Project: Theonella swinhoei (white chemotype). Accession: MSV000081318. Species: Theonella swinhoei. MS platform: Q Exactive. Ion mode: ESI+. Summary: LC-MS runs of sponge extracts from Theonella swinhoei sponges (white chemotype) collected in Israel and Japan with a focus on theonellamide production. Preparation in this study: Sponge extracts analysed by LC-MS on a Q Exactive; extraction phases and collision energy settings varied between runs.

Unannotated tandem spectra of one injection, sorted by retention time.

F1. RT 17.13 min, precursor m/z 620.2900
133.0861 100%
173.0598 95%
165.0911 57%
175.0756 50%
167.0705 30%
177.1124 28%
239.1270 28%
179.1066 20%
197.1173 18%
169.1014 17%
241.1422 14%
149.0598 14%
151.1118 14%
219.1013 13%
153.0909 13%
217.0857 13%
195.0805 12%
285.1115 12%
151.0755 12%
209.1171 11%
367.2139 11%
185.0963 11%

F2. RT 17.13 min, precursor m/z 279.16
179.0001 100%
149.0234 53%
160.9895 46%
118.9429 17%
136.9533 15%
180.0025 7%
177.0050 5%
150.0267 5%

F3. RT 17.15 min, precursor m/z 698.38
113.0601 100%
105.0340 27%
133.0861 26%
175.0756 15%
173.0599 13%
114.0633 7%
167.0706 5%
177.1122 5%
219.1015 5%
179.1067 4%
197.1172 4%
239.1278 4%

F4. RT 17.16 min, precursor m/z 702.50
227.2008 100%
173.0600 51%
167.0708 32%
175.0758 28%
177.1125 26%
239.1280 22%
702.5002 21%
179.1068 18%
197.1176 16%
228.2043 16%
169.1015 16%
241.1424 16%
285.1120 15%
153.0912 14%
151.1119 13%
367.2130 12%
225.1122 12%
195.0809 12%
149.0600 12%
197.0966 11%
219.1015 11%
185.0965 10%

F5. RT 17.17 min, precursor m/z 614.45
227.2006 100%
133.0861 27%
173.0598 16%
228.2040 16%
175.0756 11%
167.0706 10%
239.1271 7%
177.1125 7%
197.1175 6%
179.1066 5%
614.4460 5%
151.1118 5%

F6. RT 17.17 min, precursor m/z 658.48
227.2006 100%
173.0599 23%
228.2040 17%
175.0757 13%
167.0706 13%
177.1126 10%
239.1279 9%
179.1066 8%
197.1176 8%
658.4733 7%
169.1015 7%
241.1422 6%
219.1013 6%
285.1118 6%
153.0911 5%
151.1118 5%
195.0809 5%
149.0599 5%
225.1122 5%
197.0966 5%
185.0965 4%
367.2126 4%

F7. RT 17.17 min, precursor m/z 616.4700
227.2006 100%
133.0861 38%
173.0599 28%
228.2040 21%
167.0706 16%
175.0757 12%
239.1277 10%
177.1125 10%
197.1174 8%
179.1068 7%
151.1118 6%
169.1015 6%
285.1113 6%
241.1437 5%
149.0597 5%
153.0911 5%
197.0965 4%
217.0862 4%
195.0807 4%

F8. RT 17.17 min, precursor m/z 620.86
173.0599 100%
133.0861 78%
165.0911 39%
175.0756 38%
239.1273 26%
167.0706 23%
177.1124 20%
179.1066 16%
197.1174 16%
217.0862 15%
153.0910 12%
149.0599 12%
219.1015 11%
169.1014 11%
151.1118 11%
241.1420 10%
174.0632 10%
285.1111 10%
277.0858 10%
151.0755 9%
195.0808 9%
185.0963 9%

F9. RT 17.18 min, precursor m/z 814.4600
113.0602 100%
133.0862 32%
173.0599 26%
175.0758 8%
167.0707 8%
114.0634 7%
177.1125 7%
239.1284 7%
153.0912 6%
179.1068 5%
169.1011 5%
197.1176 4%

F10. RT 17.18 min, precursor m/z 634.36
173.0598 100%
133.0861 93%
175.0756 38%
167.0706 29%
177.1124 25%
239.1280 22%
179.1066 20%
169.1014 19%
197.1174 19%
241.1419 16%
151.1117 15%
153.0910 14%
217.0859 13%
149.0598 13%
285.1117 12%
195.0807 12%
219.1011 11%
197.0965 11%
225.1121 10%
521.2746 10%
185.0963 10%
149.0962 9%

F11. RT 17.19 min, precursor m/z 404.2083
105.0704 100%
121.0651 54%
69.0343 16%
106.0736 9%
129.0549 8%
93.0705 7%
111.0445 6%
147.0652 6%
122.0684 5%
113.0601 5%
89.0604 4%
83.0498 4%

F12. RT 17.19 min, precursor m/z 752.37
173.0601 100%
165.0913 68%
177.1124 41%
167.0708 38%
239.1286 37%
175.0760 34%
241.1426 25%
197.1176 24%
179.1068 24%
169.1014 22%
367.2138 19%
195.0809 18%
209.1174 17%
225.1125 17%
217.0861 17%
285.1117 16%
235.1133 15%
197.0967 15%
219.1020 14%
185.0965 14%
213.0914 13%
174.0634 13%

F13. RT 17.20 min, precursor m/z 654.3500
173.0599 100%
175.0757 88%
167.0706 33%
219.1016 33%
241.1429 33%
177.1124 33%
239.1276 33%
197.1173 31%
179.1067 29%
225.1109 27%
169.1010 24%
151.1118 23%
285.1121 18%
153.0912 18%
195.0806 17%
217.0860 17%
185.0964 17%
174.0633 16%
197.0964 16%
149.0597 16%
243.1011 14%
151.0757 14%

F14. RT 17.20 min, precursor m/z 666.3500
173.0599 100%
239.1273 28%
241.1432 26%
165.0912 25%
197.1173 23%
217.0861 20%
175.0757 19%
167.0704 19%
179.1067 18%
177.1124 17%
235.1122 15%
359.0282 14%
255.1382 14%
151.1117 13%
169.1013 11%
153.0911 10%
149.0600 10%
211.1483 9%
195.1016 9%
413.1954 9%
285.1116 8%
197.0966 8%

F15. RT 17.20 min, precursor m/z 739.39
173.0600 100%
175.0757 51%
239.1279 48%
167.0706 47%
177.1124 47%
241.1430 45%
197.1175 36%
341.1759 34%
179.1068 34%
169.1011 30%
285.1117 29%
255.1384 28%
153.0912 25%
195.0809 25%
219.1014 24%
213.0915 22%
215.1071 21%
217.0861 21%
185.0964 21%
367.2139 21%
197.0966 20%
225.1121 19%

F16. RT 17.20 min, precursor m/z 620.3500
173.0599 100%
133.0861 78%
165.0912 40%
175.0756 37%
239.1274 23%
167.0706 23%
177.1124 20%
179.1066 15%
197.1173 15%
277.0858 14%
169.1014 12%
241.1428 12%
149.0598 12%
151.1119 11%
217.0860 11%
285.1119 11%
197.0965 10%
195.0806 9%
153.0909 9%
174.0631 9%
521.2753 8%
185.0963 8%

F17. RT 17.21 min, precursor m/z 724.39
173.0600 100%
167.0707 24%
177.1124 21%
175.0758 17%
169.1011 17%
239.1279 17%
427.2118 17%
197.0965 15%
179.1067 13%
153.0911 12%
174.0633 12%
355.1914 12%
197.1174 12%
241.1403 11%
247.1121 10%
225.1120 10%
285.1116 10%
217.0861 10%
241.1223 10%
195.0807 10%
337.1430 9%
151.1119 9%

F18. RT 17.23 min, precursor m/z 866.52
367.2116 100%
277.1800 51%
323.1858 27%
368.2149 23%
259.1694 19%
241.1425 18%
295.1913 17%
239.1283 17%
249.1848 10%
197.1178 9%
278.1833 9%
179.1067 9%
305.1768 8%
285.1112 7%
217.0860 7%
195.0811 6%
225.1124 6%
324.1896 6%
219.1010 6%
231.1741 5%
287.1645 5%
197.0969 5%

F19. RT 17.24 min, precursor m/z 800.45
113.0602 100%
133.0861 30%
173.0599 17%
255.1381 15%
175.0756 12%
239.1284 8%
211.1483 7%
114.0634 7%
169.1012 7%
241.1430 7%
177.1125 6%
167.0704 6%
197.1176 6%
209.1330 5%
219.1012 5%
301.1443 5%
179.1067 5%
153.0910 5%
345.1697 5%
151.1118 4%
237.1284 4%

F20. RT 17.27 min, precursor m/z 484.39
113.0602 100%
133.0862 48%
105.0340 31%
173.0594 16%
167.0705 10%
175.0756 9%
177.1126 9%
114.0635 7%
227.2006 7%
169.1011 6%
197.1175 5%
121.0652 5%
106.0524 5%
239.1276 4%
211.1482 4%

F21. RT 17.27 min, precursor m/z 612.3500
227.2007 100%
133.0861 28%
173.0599 16%
175.0757 15%
167.0705 8%
177.1127 7%
285.0099 7%
355.0700 6%
239.1280 5%
197.1175 5%
179.1066 5%
169.1015 5%
299.0618 4%
219.1015 4%

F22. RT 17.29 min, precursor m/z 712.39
173.0600 100%
255.1381 62%
175.0758 60%
241.1430 49%
239.1281 47%
197.1175 43%
167.0709 41%
177.1125 40%
169.1012 34%
179.1068 33%
211.1486 31%
301.1446 28%
413.1950 27%
151.1120 27%
341.1758 25%
219.1014 24%
149.0600 23%
153.0913 23%
285.1117 21%
217.0862 21%
209.1327 20%
195.0809 19%

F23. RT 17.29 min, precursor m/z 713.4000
173.0601 100%
175.0759 61%
255.1384 55%
241.1433 50%
239.1281 47%
167.0709 45%
197.1176 43%
177.1125 42%
179.1069 36%
169.1013 33%
211.1486 28%
219.1016 27%
301.1443 26%
413.1953 25%
151.1120 25%
341.1760 24%
285.1118 23%
153.0913 22%
149.0601 22%
215.1072 20%
213.0915 20%
217.0862 20%

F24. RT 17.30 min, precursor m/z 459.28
113.0602 100%
105.0340 44%
133.0861 40%
173.0598 21%
175.0755 19%
125.0001 14%
114.0635 9%
239.1269 8%
169.0262 7%
177.1125 6%
169.1013 6%
197.1178 5%
225.0431 5%
167.0705 5%
151.1119 5%
179.1067 5%
185.0966 4%
167.0557 4%
121.0653 4%

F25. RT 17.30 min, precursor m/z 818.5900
818.5836 100%
173.0599 86%
624.4688 47%
175.0757 45%
580.4426 42%
177.1123 42%
800.5728 42%
668.4949 39%
367.2128 39%
239.1275 37%
241.1426 32%
536.4166 30%
179.1067 28%
712.5200 28%
197.1172 27%
429.2264 26%
801.5762 24%
219.1011 24%
169.1011 23%
217.0861 21%
285.1112 21%
756.5477 20%

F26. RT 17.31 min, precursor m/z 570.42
227.2007 100%
133.0862 25%
228.2040 17%
173.0599 16%
167.0706 10%
175.0757 8%
177.1123 6%
239.1278 5%
179.1067 5%
197.1173 4%

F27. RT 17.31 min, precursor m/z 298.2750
89.0603 100%
95.0861 88%
81.0705 82%
69.0707 80%
83.0862 78%
97.1017 71%
57.0708 62%
109.1016 59%
71.0863 57%
283.0301 49%
67.0550 38%
133.0861 34%
123.1172 34%
85.1018 31%
121.1015 30%
107.0860 27%
111.1173 26%
135.1170 26%
55.0551 24%
133.1015 22%
93.0705 21%
149.1325 19%

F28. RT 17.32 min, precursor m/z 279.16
179.0002 100%
149.0234 63%
160.9896 50%
136.9533 17%
118.9429 15%
180.0026 7%
150.0267 6%
177.0051 5%

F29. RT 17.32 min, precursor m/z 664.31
173.0599 100%
165.0912 52%
175.0757 37%
167.0706 36%
177.1125 33%
239.1277 30%
197.1174 23%
179.1068 22%
169.1010 22%
241.1424 21%
153.0911 19%
151.1118 18%
285.1112 18%
149.0598 17%
195.0808 16%
185.0965 15%
217.0861 15%
367.2137 14%
197.0965 13%
235.1128 13%
225.1121 12%
521.2777 12%

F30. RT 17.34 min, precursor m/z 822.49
367.2117 100%
277.1801 49%
173.0599 43%
323.1863 28%
368.2150 25%
295.1911 20%
239.1281 19%
259.1695 19%
241.1422 18%
175.0757 18%
177.1124 16%
197.1175 12%
179.1067 12%
249.1852 9%
305.1774 9%
278.1835 9%
195.0808 8%
217.0860 8%
219.1012 8%
225.1122 7%
285.1104 7%
197.0966 7%

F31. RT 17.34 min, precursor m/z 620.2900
133.0860 100%
173.0598 93%
175.0757 38%
165.0911 38%
239.1275 32%
167.0706 27%
177.1131 25%
179.1064 21%
169.1009 19%
235.1122 19%
241.1428 17%
197.1172 17%
151.1116 15%
217.0858 15%
149.0597 14%
195.0804 13%
153.0910 13%
197.0964 13%
285.1117 12%
521.2748 11%
185.0963 11%
195.1014 11%

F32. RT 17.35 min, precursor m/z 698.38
113.0600 100%
133.0860 25%
105.0339 24%
173.0597 11%
175.0755 8%
114.0632 7%
197.0963 6%
169.1009 5%
167.0705 5%
177.1122 4%
179.1065 4%
241.1220 4%

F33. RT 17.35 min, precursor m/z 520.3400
113.0601 100%
299.0616 56%
133.0861 51%
173.0597 28%
167.0554 19%
175.0755 19%
300.0623 17%
344.9764 14%
177.1121 13%
167.0701 11%
301.0592 11%
149.0448 8%
197.1169 8%
114.0634 7%
239.1277 7%
285.1113 6%
179.1065 6%
241.1434 6%
185.0961 6%
169.1011 5%
359.0283 5%
225.0428 5%

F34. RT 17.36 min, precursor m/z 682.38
113.0601 100%
105.0340 28%
133.0861 27%
173.0598 23%
114.0634 7%
175.0757 7%
167.0703 6%
177.1124 5%
169.1010 5%
239.1279 4%

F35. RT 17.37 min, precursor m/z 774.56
774.5573 100%
173.0598 78%
756.5468 54%
177.1122 40%
175.0757 39%
580.4422 37%
624.4680 37%
167.0707 37%
536.4159 36%
239.1274 30%
668.4948 29%
429.2281 26%
757.5505 26%
241.1430 25%
492.3900 25%
179.1066 23%
169.1009 23%
197.1172 23%
712.5208 23%
367.2143 18%
474.3784 18%
285.1115 17%

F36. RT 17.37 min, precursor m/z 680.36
173.0598 100%
167.0706 22%
177.1128 19%
175.0758 17%
169.1013 15%
239.1276 14%
427.2111 13%
179.1064 13%
174.0632 12%
197.1172 12%
197.0964 12%
247.1120 12%
149.0598 11%
355.1910 10%
241.1407 10%
153.0911 10%
217.0858 9%
337.1428 9%
151.1118 9%
195.0806 9%
225.1120 8%
285.1111 8%

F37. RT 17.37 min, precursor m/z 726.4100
173.0600 100%
167.0709 27%
175.0759 27%
239.1280 23%
177.1124 22%
179.1067 18%
169.1011 16%
197.1175 15%
241.1415 15%
153.0912 14%
429.2280 14%
174.0634 14%
217.0860 13%
195.0809 12%
151.1119 12%
285.1114 12%
197.0965 12%
367.2143 11%
225.1121 11%
219.1015 10%
247.1120 10%
255.1387 10%

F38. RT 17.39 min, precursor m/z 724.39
173.0599 100%
167.0708 19%
177.1123 17%
175.0759 17%
239.1278 16%
179.1067 12%
169.1012 12%
174.0632 12%
197.1174 12%
247.1119 11%
153.0911 11%
337.1431 10%
241.1411 10%
217.0861 10%
225.1120 8%
195.0807 8%
265.1216 8%
285.1114 8%
151.1118 8%
197.0965 8%
367.2132 7%
185.0964 6%

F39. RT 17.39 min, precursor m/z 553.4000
227.2005 100%
133.0861 56%
173.0599 52%
175.0756 32%
167.0705 23%
228.2041 17%
177.1124 13%
239.1278 12%
197.1175 10%
169.1010 10%
285.1115 9%
179.1067 9%
151.1118 8%
195.0806 8%
241.1420 7%
217.0860 7%
149.0598 7%
153.0912 7%
151.0755 7%
185.0963 7%
197.0966 7%
241.0862 6%

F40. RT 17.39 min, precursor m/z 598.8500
227.2006 100%
133.0861 95%
173.0598 73%
175.0755 36%
167.0706 29%
177.1124 25%
239.1275 22%
179.1066 19%
228.2040 18%
197.1173 17%
169.1013 16%
151.1119 15%
285.1117 14%
241.1434 14%
580.4423 13%
153.0911 13%
197.0964 12%
195.0805 12%
149.0598 12%
185.0964 12%
151.0756 11%
241.0862 10%

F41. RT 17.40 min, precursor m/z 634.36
173.0598 100%
133.0860 80%
175.0755 25%
167.0705 24%
177.1123 23%
239.1280 18%
179.1066 16%
197.1174 15%
169.1013 14%
149.0597 13%
241.1422 13%
151.1117 12%
153.0910 11%
195.0806 11%
225.1120 10%
285.1116 10%
217.0860 10%
197.0965 9%
247.1121 9%
185.0964 8%
219.1015 8%
215.1071 8%

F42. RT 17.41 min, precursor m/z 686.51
173.0600 100%
686.5052 100%
668.4945 67%
167.0706 52%
175.0758 50%
227.2006 45%
177.1124 45%
239.1279 37%
179.1067 35%
492.3900 32%
197.1174 31%
241.1425 31%
448.3634 30%
169.1011 30%
359.0287 29%
669.4978 27%
285.1117 27%
151.1119 27%
536.4166 26%
195.0807 25%
153.0911 25%
149.0599 24%

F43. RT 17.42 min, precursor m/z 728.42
173.0601 100%
712.5214 72%
175.0760 59%
167.0709 49%
177.1125 45%
239.1280 43%
536.4169 39%
429.2280 39%
580.4429 35%
179.1069 35%
492.3902 34%
197.1175 33%
624.4690 32%
241.1419 32%
169.1012 30%
153.0912 28%
668.4954 28%
448.3632 24%
227.2007 24%
151.1120 23%
367.2150 23%
195.0809 22%

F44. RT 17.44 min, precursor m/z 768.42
173.0600 100%
167.0705 16%
177.1124 16%
175.0760 14%
239.1280 14%
247.1121 13%
174.0634 12%
179.1068 11%
197.1175 11%
169.1015 10%
337.1434 10%
241.1424 10%
217.0862 9%
293.1143 9%
225.1122 8%
265.1219 8%
195.0809 7%
219.1015 7%
285.1114 7%
197.0966 7%
255.1391 6%
185.0965 6%

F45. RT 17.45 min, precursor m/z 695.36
173.0599 100%
175.0757 63%
239.1276 57%
167.0708 47%
341.1753 43%
241.1428 41%
177.1123 40%
197.1173 37%
179.1067 37%
413.1951 32%
149.0599 32%
169.1014 29%
255.1386 27%
219.1015 26%
151.1118 26%
285.1113 26%
367.2137 25%
215.1068 25%
213.0915 25%
195.0807 24%
153.0911 24%
185.0963 23%

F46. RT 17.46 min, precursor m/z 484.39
113.0602 100%
133.0861 46%
105.0340 38%
173.0596 33%
175.0756 11%
177.1122 9%
167.0707 9%
227.2006 8%
114.0634 7%
169.1011 6%
211.1484 6%
106.0524 5%
121.0652 5%
197.1172 4%
117.0914 4%

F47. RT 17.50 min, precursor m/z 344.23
98.9847 100%
174.9922 37%
89.0603 13%
133.0861 11%
176.9891 8%
251.0000 5%

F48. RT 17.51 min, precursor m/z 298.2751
95.0861 100%
69.0707 95%
89.0603 92%
83.0862 92%
81.0705 87%
97.1017 77%
57.0708 73%
109.1016 69%
71.0863 57%
283.0298 48%
67.0550 44%
121.1015 40%
123.1171 38%
85.1018 34%
133.0860 33%
111.1172 31%
107.0860 31%
135.1169 29%
55.0551 26%
93.0705 25%
105.0340 23%
230.8683 22%

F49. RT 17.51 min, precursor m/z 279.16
179.0001 100%
149.0233 91%
160.9895 52%
118.9428 18%
136.9532 15%
150.0266 8%
180.0026 6%
177.0050 5%

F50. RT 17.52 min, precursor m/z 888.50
255.1380 100%
219.1015 56%
239.1270 50%
241.1431 45%
301.1437 40%
345.1696 37%
197.1175 26%
237.1281 22%
256.1414 19%
211.1484 16%
209.1332 14%
227.1436 13%
327.1597 12%
273.1499 12%
195.1018 11%
285.1111 11%
195.0809 11%
185.0964 10%
215.1069 10%
283.1323 10%
367.2135 9%
217.0858 9%

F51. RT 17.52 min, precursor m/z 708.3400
173.0599 100%
165.0912 37%
175.0758 31%
167.0706 29%
177.1124 25%
239.1279 25%
179.1068 19%
241.1422 18%
197.1174 18%
169.1014 16%
367.2124 16%
149.0600 16%
247.1118 15%
195.0807 15%
153.0912 15%
174.0633 14%
151.1118 14%
285.1115 13%
217.0861 13%
149.0963 12%
225.1120 11%
197.0965 11%

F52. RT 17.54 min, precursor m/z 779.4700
367.2116 100%
277.1801 51%
323.1859 35%
173.0599 32%
368.2151 26%
295.1910 22%
259.1695 18%
239.1278 18%
241.1428 16%
167.0707 16%
175.0758 15%
177.1124 15%
278.1833 12%
249.1851 11%
305.1768 10%
169.1015 10%
197.1174 10%
179.1067 10%
181.0860 8%
324.1892 8%
217.0862 8%
195.0809 7%

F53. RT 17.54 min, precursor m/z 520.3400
113.0602 100%
299.0618 57%
133.0861 42%
173.0598 32%
167.0555 18%
300.0622 17%
175.0755 15%
167.0702 15%
344.9765 14%
301.0594 10%
177.1121 9%
149.0449 8%
239.1276 7%
285.1120 7%
114.0634 7%
197.1172 6%
169.1010 6%
179.1066 6%
359.0284 5%
345.9770 5%
241.1436 5%
281.0504 5%

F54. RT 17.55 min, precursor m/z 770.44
173.0599 100%
175.0758 20%
167.0707 19%
239.1277 18%
177.1123 17%
174.0632 15%
197.1174 11%
179.1067 11%
169.1010 11%
217.0860 11%
247.1121 11%
241.1419 10%
367.2128 10%
337.1432 9%
285.1112 9%
195.0807 8%
197.0965 8%
265.1216 8%
219.1011 8%
225.1119 7%
213.0914 7%
185.0963 7%

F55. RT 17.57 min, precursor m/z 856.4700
337.1429 100%
247.1119 87%
217.0862 70%
177.1123 69%
265.1222 62%
239.1276 57%
293.1164 42%
179.1067 41%
241.1419 41%
197.1173 36%
211.1484 32%
195.0806 29%
283.1753 28%
237.1289 27%
225.1119 26%
219.1006 25%
255.1387 24%
197.0965 24%
285.1112 24%
185.0963 23%
213.0914 23%
338.1456 21%

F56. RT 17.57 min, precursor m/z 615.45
227.2006 100%
133.0861 26%
228.2040 18%
173.0598 13%
167.0706 7%
175.0756 7%
177.1125 6%
239.1277 5%

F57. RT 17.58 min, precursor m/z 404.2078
105.0703 100%
121.0651 54%
69.0343 16%
106.0736 9%
129.0548 9%
93.0705 7%
111.0445 6%
122.0684 5%
147.0653 5%
83.0498 5%
113.0601 5%
89.0603 4%
149.0235 4%
85.0291 4%

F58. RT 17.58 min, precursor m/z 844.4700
175.0755 100%
239.1273 73%
219.1016 66%
255.1381 53%
241.1430 27%
301.1437 25%
345.1696 20%
195.1018 16%
197.1173 15%
211.1483 15%
179.1067 14%
237.1281 14%
177.1124 14%
177.0910 13%
240.1308 11%
256.1412 11%
209.1331 10%
285.1113 9%
176.0789 9%
327.1594 9%
227.1434 8%
195.0809 8%

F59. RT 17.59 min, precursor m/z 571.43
227.2006 100%
133.0861 23%
228.2040 17%
173.0599 13%
167.0706 9%
175.0757 6%
177.1125 6%
197.1175 5%
179.1066 5%
239.1278 4%

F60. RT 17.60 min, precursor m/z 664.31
173.0598 100%
175.0756 36%
167.0705 31%
165.0911 26%
177.1123 23%
239.1275 23%
197.1172 20%
179.1066 20%
169.1009 17%
151.1118 16%
149.0598 16%
285.1111 15%
241.1420 15%
367.2127 14%
195.0805 14%
153.0911 14%
247.1117 14%
174.0633 13%
197.0963 13%
151.0756 12%
217.0858 12%
219.1010 11%
